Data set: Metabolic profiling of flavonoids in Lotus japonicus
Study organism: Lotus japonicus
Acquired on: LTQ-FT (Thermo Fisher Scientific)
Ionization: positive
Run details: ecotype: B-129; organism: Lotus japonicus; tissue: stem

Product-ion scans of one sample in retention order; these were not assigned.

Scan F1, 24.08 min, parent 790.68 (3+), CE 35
862.18 536 / 861.68 496 / 803.17 287 / 779.37 658 / 778.96 1000 / 778.57 674 / 773.15 526 / 747.22 427
648.15 374 / 519.20 548

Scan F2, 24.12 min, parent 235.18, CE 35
223.36 12 / 194.82 15 / 86.97 58 / 85.90 1000

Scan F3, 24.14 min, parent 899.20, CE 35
730.92 175 / 609.90 171 / 608.98 362 / 608.71 344 / 595.88 174 / 594.91 1000 / 442.90 140 / 440.93 310
422.96 182 / 286.97 128

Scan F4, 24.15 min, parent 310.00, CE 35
282.98 147 / 281.92 1000 / 280.99 122 / 267.83 640 / 246.95 164 / 245.98 578 / 244.99 185 / 243.95 289
203.92 206 / 176.87 104

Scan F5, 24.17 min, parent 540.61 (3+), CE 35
737.80 52 / 737.25 258 / 736.76 710 / 736.30 1000 / 583.16 62 / 525.83 63 / 525.46 64 / 509.86 71
509.51 98 / 491.25 182

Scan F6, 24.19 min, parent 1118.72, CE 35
1101.36 1000 / 1100.93 268 / 1099.76 344 / 1067.96 202 / 1043.17 264 / 1018.85 362 / 920.09 202 / 915.22 235
821.40 250 / 810.85 246

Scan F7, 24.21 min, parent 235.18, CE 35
86.91 51 / 85.92 1000

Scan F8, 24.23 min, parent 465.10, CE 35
456.77 11 / 446.90 14 / 418.89 22 / 373.96 13 / 304.05 138 / 303.00 1000

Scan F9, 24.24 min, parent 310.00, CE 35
281.90 1000 / 280.93 133 / 267.87 590 / 246.95 164 / 245.96 566 / 244.91 192 / 243.94 300 / 208.90 92
203.98 181 / 201.87 139

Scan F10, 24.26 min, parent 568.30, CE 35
550.97 87 / 541.26 434 / 539.27 137 / 491.72 91 / 388.82 293 / 388.60 343 / 388.28 151 / 227.00 1000
209.00 472 / 190.91 174

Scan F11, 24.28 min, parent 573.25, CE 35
561.86 185 / 561.59 138 / 542.24 389 / 534.20 155 / 411.27 418 / 411.06 453 / 395.05 201 / 394.10 270
393.18 1000 / 344.88 207

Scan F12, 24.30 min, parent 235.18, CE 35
215.04 11 / 86.99 64 / 85.92 1000

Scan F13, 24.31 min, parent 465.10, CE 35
418.90 13 / 303.99 146 / 302.98 1000

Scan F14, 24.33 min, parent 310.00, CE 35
282.96 132 / 281.86 1000 / 280.91 139 / 267.83 668 / 246.94 156 / 245.95 631 / 244.93 227 / 243.99 380
203.85 277 / 201.86 161

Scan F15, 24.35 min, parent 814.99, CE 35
533.90 184 / 531.87 135 / 441.86 235 / 440.78 136 / 439.84 1000 / 438.84 185 / 437.90 976 / 345.93 181
343.89 183 / 241.88 96

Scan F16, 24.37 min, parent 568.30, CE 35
549.96 144 / 541.28 1000 / 522.17 148 / 521.91 156 / 520.97 513 / 408.19 198 / 388.86 343 / 226.92 838
209.05 344 / 191.00 146

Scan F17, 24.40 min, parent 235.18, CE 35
193.77 10 / 86.90 63 / 85.95 1000

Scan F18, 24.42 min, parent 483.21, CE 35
464.80 142 / 464.11 133 / 442.87 156 / 441.91 763 / 440.95 252 / 338.79 1000 / 320.77 619 / 306.75 130
302.82 98 / 162.92 120

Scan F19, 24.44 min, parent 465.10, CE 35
303.99 161 / 302.99 1000

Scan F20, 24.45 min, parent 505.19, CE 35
487.93 11 / 487.04 26 / 360.88 11 / 330.12 125 / 329.13 1000 / 200.92 10

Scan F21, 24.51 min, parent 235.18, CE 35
224.18 12 / 194.85 14 / 86.91 58 / 85.94 1000

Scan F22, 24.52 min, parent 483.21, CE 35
464.67 86 / 464.19 76 / 442.91 112 / 441.83 552 / 440.77 193 / 338.73 1000 / 320.71 436 / 306.74 85
302.78 74 / 162.85 90

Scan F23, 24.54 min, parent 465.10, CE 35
304.01 132 / 303.00 1000

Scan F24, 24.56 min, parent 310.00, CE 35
282.96 135 / 281.91 1000 / 280.94 146 / 267.83 624 / 246.93 178 / 245.99 608 / 244.96 187 / 243.93 308
203.87 174 / 201.91 100

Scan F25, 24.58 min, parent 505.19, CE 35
487.97 34 / 487.00 96 / 458.94 15 / 437.96 29 / 360.93 25 / 342.93 29 / 342.10 14 / 330.08 179
329.09 1000 / 200.99 30

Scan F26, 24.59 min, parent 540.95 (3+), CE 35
737.71 101 / 737.21 383 / 736.79 649 / 736.30 1000 / 525.79 51 / 525.46 54 / 509.81 89 / 509.49 125
497.62 73 / 491.28 155

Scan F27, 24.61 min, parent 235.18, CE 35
194.86 10 / 194.05 11 / 86.95 64 / 85.91 1000

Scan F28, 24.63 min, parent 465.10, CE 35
304.00 149 / 303.01 1000

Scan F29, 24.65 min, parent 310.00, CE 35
282.86 107 / 281.91 1000 / 280.93 108 / 267.86 522 / 246.91 174 / 245.96 538 / 244.97 233 / 243.96 270
203.91 223 / 201.91 165

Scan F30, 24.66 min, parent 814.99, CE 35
533.76 168 / 531.82 104 / 441.90 252 / 439.90 1000 / 438.91 136 / 437.92 709 / 345.98 141 / 345.83 142
343.83 193 / 241.95 117

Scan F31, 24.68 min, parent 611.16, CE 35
577.16 223 / 449.09 244 / 448.14 1000 / 436.13 137 / 398.17 284 / 397.15 830 / 368.14 115 / 365.18 127
286.99 562 / 194.96 168

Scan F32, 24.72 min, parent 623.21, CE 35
604.00 15 / 553.25 19 / 419.09 23 / 236.95 22 / 206.08 58 / 205.88 64 / 204.95 1000 / 195.04 17
188.95 45 / 188.04 521

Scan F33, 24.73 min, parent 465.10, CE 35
447.07 10 / 304.04 138 / 303.01 1000 / 205.08 39 / 187.96 15

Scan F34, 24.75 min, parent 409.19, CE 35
204.92 1000 / 188.05 308 / 146.00 21

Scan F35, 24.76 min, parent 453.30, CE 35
411.05 22 / 248.94 30 / 205.96 38 / 204.92 1000 / 189.06 25 / 188.00 486 / 169.89 12 / 145.98 96
143.96 13

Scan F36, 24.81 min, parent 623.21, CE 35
418.88 16 / 383.06 16 / 382.75 12 / 278.95 14 / 278.74 12 / 260.80 12 / 205.99 105 / 205.00 1000
188.95 31 / 187.96 455

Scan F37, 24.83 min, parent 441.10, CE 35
408.98 17 / 398.03 174 / 397.10 1000 / 379.04 27 / 366.10 18 / 355.08 79 / 270.96 29 / 226.92 27
192.87 22

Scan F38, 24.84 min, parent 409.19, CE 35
205.00 1000 / 188.01 288 / 145.96 21

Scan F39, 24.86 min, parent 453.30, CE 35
436.04 17 / 305.02 26 / 248.96 40 / 205.97 35 / 204.96 1000 / 202.90 14 / 189.03 21 / 188.00 580
146.02 114 / 144.07 14

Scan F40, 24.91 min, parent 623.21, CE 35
453.05 16 / 447.05 11 / 382.89 12 / 279.03 18 / 205.93 84 / 204.95 1000 / 189.00 37 / 188.01 459

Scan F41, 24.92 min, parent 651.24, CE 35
634.06 14 / 633.38 12 / 633.02 26 / 447.94 13 / 447.09 210 / 346.98 18 / 205.97 41 / 205.02 1000
188.95 15 / 187.95 258

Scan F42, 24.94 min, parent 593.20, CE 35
205.96 18 / 204.96 1000 / 187.92 404

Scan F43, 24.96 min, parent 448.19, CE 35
431.06 209 / 430.20 385 / 429.97 391 / 406.05 389 / 319.04 293 / 301.98 154 / 301.11 573 / 284.04 548
260.10 137 / 259.09 1000

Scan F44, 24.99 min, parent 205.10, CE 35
189.00 107 / 187.99 1000

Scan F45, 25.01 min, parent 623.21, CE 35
605.04 23 / 452.99 20 / 447.10 36 / 419.09 21 / 418.86 25 / 279.07 24 / 205.96 88 / 204.96 1000
189.01 43 / 187.99 484

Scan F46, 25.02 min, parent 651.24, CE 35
634.09 93 / 633.04 442 / 489.05 68 / 471.12 50 / 447.03 130 / 364.96 47 / 347.02 241 / 205.97 59
204.97 1000 / 188.04 331

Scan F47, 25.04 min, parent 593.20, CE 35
580.85 16 / 574.92 19 / 574.66 16 / 549.75 16 / 460.02 18 / 413.01 17 / 205.89 21 / 204.96 1000
189.04 18 / 187.93 504

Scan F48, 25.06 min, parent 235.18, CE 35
86.95 46 / 85.96 1000

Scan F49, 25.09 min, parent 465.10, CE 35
338.73 28 / 320.81 13 / 320.48 14 / 303.99 137 / 303.01 1000 / 205.08 10

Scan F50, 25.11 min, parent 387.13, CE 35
369.00 30 / 368.77 11 / 344.09 142 / 343.08 1000 / 325.13 36 / 302.11 11 / 301.06 62 / 226.96 45

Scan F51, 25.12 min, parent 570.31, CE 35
552.02 43 / 542.79 46 / 542.19 91 / 541.77 135 / 541.26 264 / 346.76 100 / 211.08 40 / 205.93 82
204.96 1000 / 188.01 457

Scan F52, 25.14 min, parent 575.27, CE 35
558.00 24 / 530.00 34 / 455.05 48 / 446.97 1000 / 429.95 41 / 414.20 46 / 413.11 113 / 396.07 20
395.15 98 / 329.99 44

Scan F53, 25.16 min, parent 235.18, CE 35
213.90 38 / 198.00 10 / 86.94 59 / 85.96 1000

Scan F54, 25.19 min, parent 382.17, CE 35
364.53 749 / 346.76 1000 / 340.91 219 / 339.76 95 / 314.92 94 / 313.86 483 / 312.80 601 / 311.86 188
249.83 106 / 248.80 84

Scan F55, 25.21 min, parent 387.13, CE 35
369.09 30 / 344.05 137 / 343.00 1000 / 325.13 17 / 324.91 14 / 302.08 12 / 301.10 68 / 226.96 56
138.87 10

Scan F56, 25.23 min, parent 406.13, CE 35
353.79 125 / 352.90 1000 / 334.94 174 / 265.90 165 / 249.04 835 / 248.00 142 / 230.99 252 / 207.01 920
188.92 481 / 164.96 364

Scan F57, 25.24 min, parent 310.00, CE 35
282.91 111 / 281.87 1000 / 280.90 155 / 267.83 610 / 246.98 182 / 246.00 629 / 245.00 215 / 243.99 367
203.94 272 / 201.92 142

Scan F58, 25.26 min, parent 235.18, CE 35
222.72 14 / 215.13 11 / 214.35 12 / 213.94 81 / 194.86 13 / 86.95 45 / 85.96 1000

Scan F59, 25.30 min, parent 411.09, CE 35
392.96 12 / 369.19 10 / 368.99 12 / 368.05 201 / 367.05 1000 / 348.99 32 / 341.89 11 / 325.03 47
270.96 38 / 226.95 29

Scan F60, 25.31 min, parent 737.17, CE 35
576.04 275 / 575.03 1000 / 557.02 16 / 423.27 11 / 422.91 20

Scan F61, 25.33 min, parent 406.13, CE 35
352.87 1000 / 335.02 147 / 334.79 158 / 265.83 155 / 249.01 817 / 247.96 152 / 230.96 206 / 206.98 830
188.91 400 / 164.95 386

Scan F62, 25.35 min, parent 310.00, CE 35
282.91 114 / 281.90 1000 / 281.03 115 / 267.91 541 / 246.97 157 / 246.00 698 / 245.01 207 / 244.00 269
203.91 238 / 201.96 155

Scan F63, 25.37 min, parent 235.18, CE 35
222.60 14 / 214.85 14 / 213.95 35 / 193.90 12 / 86.90 45 / 85.91 1000

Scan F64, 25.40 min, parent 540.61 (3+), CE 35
737.26 377 / 736.74 944 / 736.30 1000 / 525.73 92 / 525.55 71 / 509.91 121 / 509.57 149 / 497.82 69
491.59 153 / 491.15 176

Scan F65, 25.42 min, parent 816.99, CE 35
534.01 103 / 441.90 441 / 440.89 145 / 439.84 1000 / 438.89 92 / 437.83 406 / 347.86 87 / 345.90 208
343.89 88 / 241.95 91

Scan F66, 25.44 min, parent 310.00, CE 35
281.90 1000 / 280.96 135 / 267.81 521 / 246.99 133 / 245.96 492 / 244.92 186 / 243.93 292 / 208.91 113
203.96 225 / 201.90 113

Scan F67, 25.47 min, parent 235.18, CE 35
207.00 15 / 86.92 62 / 85.95 1000

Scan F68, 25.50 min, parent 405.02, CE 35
332.81 1000 / 331.77 290 / 319.86 300 / 318.91 122 / 301.83 145 / 300.86 102 / 260.91 216 / 247.82 152
246.81 188 / 229.91 465

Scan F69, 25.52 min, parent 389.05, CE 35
317.99 54 / 316.92 510 / 304.89 90 / 303.91 1000 / 231.74 40 / 218.98 474 / 214.92 61 / 213.86 674
200.92 262 / 188.93 194

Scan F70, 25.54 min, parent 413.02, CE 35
341.80 51 / 340.83 701 / 327.83 175 / 309.81 176 / 278.76 79 / 268.85 121 / 255.81 129 / 238.90 87
237.91 1000 / 236.87 48

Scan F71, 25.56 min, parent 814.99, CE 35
533.82 145 / 531.83 135 / 441.91 193 / 440.82 83 / 439.85 1000 / 438.83 149 / 437.85 776 / 345.92 175
343.88 158 / 242.03 102

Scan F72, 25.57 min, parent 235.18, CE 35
86.92 53 / 85.95 1000

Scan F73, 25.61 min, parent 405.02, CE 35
333.84 127 / 332.81 1000 / 331.82 299 / 319.91 281 / 301.86 179 / 300.90 125 / 260.91 156 / 247.82 163
246.81 212 / 229.94 432

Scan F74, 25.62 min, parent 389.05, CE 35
344.10 154 / 316.87 474 / 304.91 120 / 303.90 1000 / 231.82 54 / 218.90 407 / 213.92 730 / 200.92 229
188.90 160 / 128.91 78

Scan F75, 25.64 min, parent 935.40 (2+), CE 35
1148.40 226 / 1148.19 214 / 917.24 209 / 862.73 312 / 862.09 940 / 861.70 1000 / 853.13 199 / 804.09 220
803.60 476 / 803.18 363

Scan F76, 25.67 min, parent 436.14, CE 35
419.74 40 / 418.74 1000 / 382.93 276 / 261.98 25 / 260.91 41 / 236.98 54 / 213.03 36 / 194.92 208
170.92 306 / 138.96 41

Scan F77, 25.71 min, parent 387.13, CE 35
369.10 35 / 367.94 10 / 344.10 148 / 343.09 1000 / 325.09 31 / 301.12 53 / 270.99 10 / 226.96 35

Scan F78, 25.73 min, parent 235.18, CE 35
192.86 10 / 86.95 44 / 85.97 1000

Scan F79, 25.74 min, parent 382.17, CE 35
364.64 1000 / 363.99 307 / 363.38 62 / 362.06 46 / 346.82 717 / 313.94 303 / 312.95 348 / 311.95 115
294.91 53 / 279.01 140

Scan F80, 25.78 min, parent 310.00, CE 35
282.97 142 / 281.91 1000 / 267.83 643 / 246.98 149 / 245.96 812 / 245.01 217 / 243.91 370 / 208.97 144
203.89 302 / 201.80 129

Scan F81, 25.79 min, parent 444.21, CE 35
426.62 118 / 408.67 32 / 399.02 36 / 338.73 1000 / 322.91 38 / 320.78 552 / 302.63 33 / 250.81 50
162.83 86 / 144.92 35

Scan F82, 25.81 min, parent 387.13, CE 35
369.01 29 / 368.73 16 / 344.01 124 / 343.01 1000 / 340.03 11 / 325.04 28 / 301.10 46 / 226.98 39

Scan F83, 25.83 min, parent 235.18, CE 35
214.27 15 / 214.00 55 / 195.02 13 / 86.98 46 / 85.96 1000

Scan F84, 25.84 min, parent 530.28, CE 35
487.36 120 / 469.20 195 / 416.17 195 / 415.09 1000 / 318.07 154 / 317.09 949 / 300.10 92 / 256.09 122
215.12 108 / 213.99 584

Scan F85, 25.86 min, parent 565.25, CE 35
547.90 79 / 547.08 152 / 546.83 163 / 518.96 92 / 476.44 83 / 388.91 475 / 226.99 1000 / 209.00 244
191.09 266 / 173.06 82

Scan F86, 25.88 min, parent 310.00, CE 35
282.91 140 / 281.91 1000 / 280.90 121 / 267.84 669 / 246.88 164 / 245.93 682 / 244.93 215 / 243.99 314
203.90 227 / 201.88 115

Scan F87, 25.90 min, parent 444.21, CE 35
428.89 41 / 426.68 116 / 426.10 42 / 424.95 45 / 338.74 1000 / 320.79 612 / 302.87 50 / 250.87 63
162.84 78 / 144.96 37

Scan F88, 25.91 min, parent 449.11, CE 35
288.01 168 / 287.01 1000 / 274.09 19 / 273.04 156 / 269.89 11 / 268.81 84 / 250.94 48 / 232.99 20

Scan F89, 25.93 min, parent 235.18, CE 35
213.93 11 / 192.83 12 / 86.97 64 / 85.96 1000

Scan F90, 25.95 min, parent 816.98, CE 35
533.94 97 / 533.72 97 / 441.80 364 / 440.81 154 / 439.81 1000 / 438.87 92 / 437.90 348 / 345.88 124
343.87 143 / 241.91 91

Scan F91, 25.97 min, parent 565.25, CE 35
547.11 80 / 546.87 98 / 389.99 46 / 388.95 417 / 228.00 51 / 227.05 1000 / 209.06 117 / 208.83 112
190.99 222 / 173.09 100

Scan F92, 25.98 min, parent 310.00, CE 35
281.91 1000 / 280.92 115 / 267.83 704 / 246.96 120 / 245.98 608 / 244.91 192 / 243.91 360 / 209.00 136
203.90 235 / 201.86 127

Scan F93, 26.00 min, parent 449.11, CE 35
288.03 139 / 286.99 1000 / 273.04 14 / 268.81 15

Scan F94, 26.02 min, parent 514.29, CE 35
496.21 113 / 471.19 204 / 470.18 1000 / 301.13 367 / 284.17 61 / 258.13 106 / 257.09 165 / 240.09 159
214.09 82 / 196.04 137

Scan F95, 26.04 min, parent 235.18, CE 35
194.92 11 / 86.94 40 / 85.91 1000

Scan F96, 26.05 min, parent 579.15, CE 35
519.29 206 / 518.81 255 / 428.06 299 / 426.97 1000 / 408.97 625 / 353.98 172 / 300.88 182 / 290.96 573
288.96 325 / 247.00 253

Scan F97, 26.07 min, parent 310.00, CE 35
282.92 125 / 281.90 1000 / 280.94 133 / 267.90 725 / 246.99 205 / 245.99 825 / 245.00 277 / 244.02 327
209.00 157 / 203.90 227

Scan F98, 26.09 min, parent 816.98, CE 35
535.81 75 / 533.91 157 / 441.82 452 / 440.85 163 / 439.87 1000 / 438.92 115 / 437.95 405 / 345.85 158
343.86 137 / 242.03 90

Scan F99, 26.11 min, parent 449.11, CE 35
288.00 151 / 286.92 1000

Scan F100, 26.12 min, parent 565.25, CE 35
548.95 130 / 547.18 168 / 546.94 214 / 545.91 135 / 476.49 128 / 476.07 161 / 388.93 546 / 227.00 1000
209.01 330 / 191.09 335
